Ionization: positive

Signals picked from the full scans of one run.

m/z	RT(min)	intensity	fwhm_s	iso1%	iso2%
132.106	2.86	2.8e1	3	-	-
142.965	2.86	7.2e0	6	-	-
117.955	2.86	7.1e0	4	-	-
189.132	2.87	3.4e1	4	-	-
143.125	2.88	1.3e1	3	-	-
107.070	2.88	8.9e0	3	-	-
363.170	2.90	1.9e1	3	-	-
112.021	2.90	8.1e0	3	-	-
360.226	2.91	4.4e1	2	-	-
342.220	2.93	3.8e1	3	-	-
135.106	2.93	3.2e1	3	-	-
168.067	2.94	2.3e1	3	-	-
300.213	2.95	9.1e0	4	-	-
332.227	2.96	3.3e1	4	-	-
130.974	2.96	2.5e1	5	-	-
111.023	2.96	1.9e1	11	-	-
114.972	2.98	1.2e1	5	-	-
116.075	2.99	1.0e1	10	-	-
158.004	2.99	8.6e0	3	-	-
128.957	3.02	3.4e1	30	-	-
468.175	3.04	1.1e1	3	-	-
113.969	3.04	5.5e1	46	-	-
155.007	3.04	2.6e1	10	-	-
302.214	3.05	3.8e1	3	-	-
299.114	3.05	1.6e1	4	-	-
201.021	3.06	1.4e1	4	-	-
114.977	3.06	1.0e1	8	-	-
112.018	3.07	1.0e1	7	-	-
483.220	3.10	7.1e0	4	-	-
318.186	3.11	1.4e1	3	-	-
265.162	3.12	3.8e1	4	-	-
111.022	3.12	1.9e1	16	-	-
128.957	3.13	3.2e1	25	-	-
186.966	3.13	1.9e1	12	-	-
116.072	3.14	1.5e1	5	-	-
158.012	3.15	1.2e1	3	-	-
158.967	3.16	4.8e1	23	-	-
111.987	3.20	9.1e0	6	-	-
192.071	3.20	2.7e1	3	-	-
155.009	3.21	2.7e1	7	-	-
249.081	3.22	5.3e1	3	-	-
599.163	3.23	1.4e1	4	-	-
237.131	3.25	5.1e1	3	-	-
177.059	3.25	1.1e1	3	-	-
110.021	3.26	8.1e0	10	-	-
158.004	3.26	7.5e0	7	-	-
130.969	3.26	2.2e1	4	-	-
102.097	3.29	2.3e1	8	-	-
360.228	3.29	2.3e1	4	-	-
112.962	3.30	8.7e0	5	-	-
375.222	3.30	8.1e0	4	-	-
111.025	3.31	2.0e1	8	-	-
436.157	3.32	2.0e1	3	-	-
261.151	3.34	4.1e1	3	-	-
102.095	3.34	2.1e1	3	-	-
222.124	3.36	9.1e0	4	-	-
447.222	3.36	8.1e0	6	-	-
115.969	3.37	1.0e1	3	-	-
190.054	3.37	3.7e1	3	-	-
599.173	3.38	4.2e1	3	-	-
127.081	3.38	1.1e1	3	-	-
201.019	3.40	1.3e1	3	-	-
570.925	3.40	1.0e1	3	-	-
102.097	3.42	2.1e1	7	-	-
139.967	3.42	1.1e1	5	-	-
111.978	3.42	7.7e0	5	-	-
158.005	3.43	1.0e1	4	-	-
111.024	3.44	1.8e1	5	-	-
382.175	3.44	1.6e1	5	-	-
114.971	3.44	1.0e1	5	-	-
145.934	3.44	7.1e0	3	-	-
259.121	3.45	2.8e1	5	-	-
130.971	3.46	3.0e1	14	-	-
142.969	3.48	8.1e0	6	-	-
158.010	3.49	9.5e0	5	-	-
111.022	3.51	2.3e1	15	-	-
259.116	3.52	3.3e1	4	-	-
339.104	3.52	1.0e1	4	-	-
186.966	3.53	2.0e1	8	-	-
100.511	3.53	8.1e0	11	-	-
110.025	3.53	7.1e0	6	-	-
300.195	3.54	1.7e1	5	-	-
363.118	3.55	4.1e1	3	-	-
117.095	3.55	3.8e1	3	-	-
743.205	3.55	3.3e1	2	-	-
602.803	3.55	1.1e1	2	-	-
392.198	3.55	7.1e0	4	-	-
279.142	3.56	3.9e1	4	-	-
457.119	3.56	3.7e1	4	-	-
127.083	3.56	2.9e1	3	-	-
128.959	3.57	3.1e1	4	-	-
155.005	3.57	1.9e1	3	-	-
295.140	3.58	4.6e1	4	-	-
552.252	3.58	1.0e1	4	-	-
201.019	3.59	1.4e1	2	-	-
603.134	3.59	2.6e1	4	-	-
474.254	3.59	7.1e0	4	-	-
615.135	3.60	1.3e1	3	-	-
1217.231	3.60	1.3e1	3	-	-
318.042	3.60	1.1e1	2	-	-
